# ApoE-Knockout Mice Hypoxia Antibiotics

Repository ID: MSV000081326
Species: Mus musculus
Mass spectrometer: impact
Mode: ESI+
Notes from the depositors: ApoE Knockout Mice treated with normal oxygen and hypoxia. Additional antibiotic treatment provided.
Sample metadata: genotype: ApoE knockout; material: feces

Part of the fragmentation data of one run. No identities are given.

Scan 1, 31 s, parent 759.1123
121.065,43 / 122.069,6 / 138.093,8 /
139.097,3 / 331.949,2 / 455.996,2 /
540.009,4 / 559.025,3 / 622.029,100 /
623.034,24 / 624.030,3 / 636.173,2

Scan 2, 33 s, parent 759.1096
121.065,39 / 122.069,5 / 136.062,2 /
138.092,17 / 139.095,2 / 182.087,2 /
347.180,2 / 477.992,3 / 540.008,8 /
540.983,2 / 558.021,2 / 621.875,3 /
622.028,100 / 623.031,20 / 624.036,4

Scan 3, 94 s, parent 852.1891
129.106,6 / 132.103,8 / 138.051,5 /
183.109,6 / 185.162,8 / 202.152,5 /
229.113,5 / 229.155,12 / 230.122,5 /
231.170,63 / 232.177,7 / 255.096,6 /
467.192,5 / 508.038,5 / 522.653,5 /
581.570,5 / 622.027,100 / 623.029,16

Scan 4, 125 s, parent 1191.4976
337.253,9 / 462.267,100 / 463.270,27 /
464.267,7 / 478.261,6 / 480.277,65 /
481.281,19 / 482.277,5 / 498.287,53 /
499.290,20 / 500.290,5 / 516.297,12 /
517.300,6 / 1013.574,14 / 1014.579,6 /
1031.586,11 / 1032.591,6 / 1111.543,7

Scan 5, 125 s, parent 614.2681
126.023,10 / 159.118,3 / 208.064,9 /
209.132,4 / 213.163,5 / 227.144,9 /
227.180,4 / 241.197,3 / 319.242,10 /
337.252,41 / 338.256,11 / 352.157,3 /
462.267,100 / 463.269,29 / 464.268,8 /
480.276,15 / 481.279,5 / 498.286,5

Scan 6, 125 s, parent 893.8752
126.022,4 / 227.143,3 / 319.241,8 /
337.252,21 / 338.256,5 / 460.254,3 /
462.267,100 / 463.270,31 / 464.268,12 /
465.269,3 / 478.260,5 / 480.276,42 /
481.279,14 / 482.279,4 / 498.286,26 /
499.290,7 / 500.289,4 / 516.295,4

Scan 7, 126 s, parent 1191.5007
337.253,14 / 462.267,100 / 463.270,29 /
464.270,11 / 480.277,87 / 481.281,25 /
482.280,7 / 498.288,63 / 499.291,19 /
500.291,8 / 516.298,14 / 517.300,5 /
1013.577,14 / 1014.582,9 / 1031.589,12 /
1032.588,10 / 1111.541,9 / 1112.548,5

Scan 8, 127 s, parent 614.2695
126.022,12 / 199.147,6 / 208.064,12 /
209.134,4 / 213.164,5 / 227.142,8 /
227.178,5 / 241.196,4 / 319.242,12 /
320.245,4 / 337.253,44 / 338.255,9 /
462.266,100 / 463.270,32 / 464.268,9 /
480.276,16 / 481.280,6 / 498.286,8

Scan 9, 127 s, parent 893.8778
126.022,9 / 208.066,5 / 227.145,10 /
227.179,3 / 241.193,3 / 319.243,7 /
337.254,31 / 338.253,7 / 354.176,4 /
462.267,100 / 463.269,32 / 464.270,14 /
480.277,51 / 481.280,14 / 482.276,6 /
498.285,25 / 499.289,12 / 516.299,7

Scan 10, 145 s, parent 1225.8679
337.253,4 / 355.264,73 / 356.267,15 /
373.242,4 / 373.275,100 / 374.278,25 /
375.280,3 / 391.284,16 / 392.288,4 /
409.294,4 / 817.580,7 / 818.583,3

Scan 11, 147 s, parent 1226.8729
337.253,5 / 355.264,50 / 356.267,13 /
373.275,100 / 374.278,24 / 375.280,3 /
391.284,14 / 392.288,4 / 817.580,4 /
818.583,3

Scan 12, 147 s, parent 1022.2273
159.118,5 / 337.253,12 / 338.255,3 /
355.263,81 / 356.267,25 / 357.271,4 /
373.274,100 / 374.277,26 / 375.281,4 /
391.284,15 / 392.286,4 / 817.577,3

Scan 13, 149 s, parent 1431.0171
337.253,7 / 355.262,44 / 356.268,14 /
371.254,10 / 373.273,100 / 374.276,27 /
389.269,20 / 390.267,6 / 391.282,37 /
392.288,15 / 407.279,75 / 408.283,18 /
409.289,5 / 613.282,5 / 815.567,6 /
817.576,25 / 818.583,12 / 819.583,4

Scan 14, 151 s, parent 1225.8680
337.253,6 / 353.246,2 / 355.264,57 /
356.265,16 / 357.270,3 / 371.257,8 /
372.262,2 / 373.274,100 / 374.277,28 /
375.279,3 / 389.268,7 / 391.284,70 /
392.287,17 / 393.290,3 / 407.279,11 /
408.283,3 / 817.581,11 / 818.581,4

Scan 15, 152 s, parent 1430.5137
337.253,5 / 355.262,41 / 356.267,15 /
357.268,3 / 371.257,5 / 373.274,100 /
374.276,28 / 375.284,3 / 389.266,10 /
391.284,88 / 392.288,25 / 393.284,3 /
407.277,10 / 408.278,5 / 409.295,3 /
817.577,17 / 818.584,13 / 819.589,4

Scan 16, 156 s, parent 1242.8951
355.264,7 / 356.267,2 / 373.275,100 /
374.278,24 / 375.280,3 / 391.285,9 /
392.288,2 / 426.321,30 / 427.324,7 /
431.276,3 / 799.571,4 / 800.573,2 /
817.581,23 / 818.583,11 / 819.586,3

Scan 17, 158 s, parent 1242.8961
355.264,11 / 356.267,3 / 373.275,100 /
374.278,26 / 375.280,3 / 391.284,9 /
392.287,2 / 426.322,30 / 427.325,7 /
431.276,4 / 799.570,4 / 800.572,2 /
817.581,21 / 818.584,10 / 819.586,3

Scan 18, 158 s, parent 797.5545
159.118,5 / 161.134,5 / 207.139,4 /
245.153,5 / 247.170,7 / 335.235,5 /
337.252,7 / 343.264,5 / 353.247,19 /
354.251,4 / 355.263,98 / 356.266,23 /
371.256,16 / 372.263,4 / 373.274,100 /
374.277,25 / 389.268,21 / 390.272,5

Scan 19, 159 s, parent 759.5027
173.132,7 / 184.074,18 / 223.134,6 /
245.152,6 / 247.171,6 / 287.203,6 /
305.211,31 / 306.215,10 / 315.195,5 /
319.243,6 / 333.207,11 / 337.252,11 /
355.263,100 / 356.266,33 / 357.271,5 /
373.273,99 / 374.277,26 / 391.284,6

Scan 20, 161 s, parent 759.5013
184.073,42 / 223.133,13 / 287.202,8 /
301.181,8 / 305.211,46 / 306.216,9 /
319.190,10 / 319.244,8 / 333.204,10 /
337.252,18 / 353.250,9 / 355.264,100 /
356.266,25 / 371.256,8 / 373.273,85 /
374.275,24 / 391.282,9 / 407.282,8

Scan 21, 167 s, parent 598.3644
124.076,4 / 180.103,100 / 181.106,22 /
182.109,4 / 303.171,11 / 304.174,6 /
305.180,3 / 345.178,2 / 470.263,2

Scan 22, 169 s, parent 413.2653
107.085,21 / 109.098,14 / 119.084,15 /
133.100,19 / 135.121,17 / 145.097,14 /
147.122,14 / 149.095,16 / 149.134,12 /
159.116,14 / 161.139,17 / 171.115,15 /
200.156,13 / 209.126,12 / 227.177,14 /
289.215,13 / 397.314,20 / 413.263,100

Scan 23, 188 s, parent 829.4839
299.259,10 / 300.260,3 / 303.126,2 /
357.278,7 / 358.288,2 / 383.325,2 /
401.338,3 / 416.211,3 / 437.193,100 /
438.196,30 / 439.201,8 / 440.279,3

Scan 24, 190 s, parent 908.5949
104.107,24 / 146.982,2 / 184.074,5 /
357.279,6 / 457.232,42 / 458.237,10 /
459.242,2 / 494.327,5 / 516.305,100 /
517.309,30 / 518.317,7 / 519.320,3

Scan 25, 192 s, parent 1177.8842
339.269,11 / 340.272,3 / 357.280,100 /
357.901,3 / 358.284,59 / 359.286,5 /
375.290,36 / 376.293,8 / 393.300,3 /
767.580,5 / 768.583,2 / 785.592,27 /
786.595,15 / 787.597,3

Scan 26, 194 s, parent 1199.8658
413.266,15 / 414.268,4 / 415.282,100 /
416.286,21 / 417.287,3 / 433.293,24 /
434.295,6 / 807.572,16 / 808.574,9 /
809.580,3

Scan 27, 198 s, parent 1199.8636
184.073,3 / 413.265,17 / 414.269,6 /
415.281,100 / 416.284,30 / 417.289,5 /
433.292,33 / 434.298,9 / 807.573,18 /
808.578,11 / 809.576,3

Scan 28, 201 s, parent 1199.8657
413.264,7 / 414.267,3 / 415.282,100 /
416.286,28 / 417.290,4 / 433.292,29 /
434.296,6 / 807.569,13 / 808.575,8 /
809.576,2

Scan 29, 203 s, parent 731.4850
138.049,5 / 173.119,5 / 184.075,55 /
185.076,5 / 213.127,5 / 282.284,6 /
321.183,79 / 322.188,14 / 335.224,5 /
337.194,5 / 337.237,9 / 338.239,5 /
339.194,100 / 339.250,18 / 340.197,16 /
341.211,7 / 358.276,5 / 415.282,13

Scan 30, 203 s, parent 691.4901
133.100,13 / 141.091,10 / 161.133,11 /
175.147,12 / 195.138,14 / 201.167,11 /
211.150,19 / 215.177,20 / 229.190,12 /
243.210,10 / 253.196,17 / 299.203,23 /
301.174,13 / 321.263,10 / 339.269,19 /
357.277,100 / 358.281,32 / 689.391,11
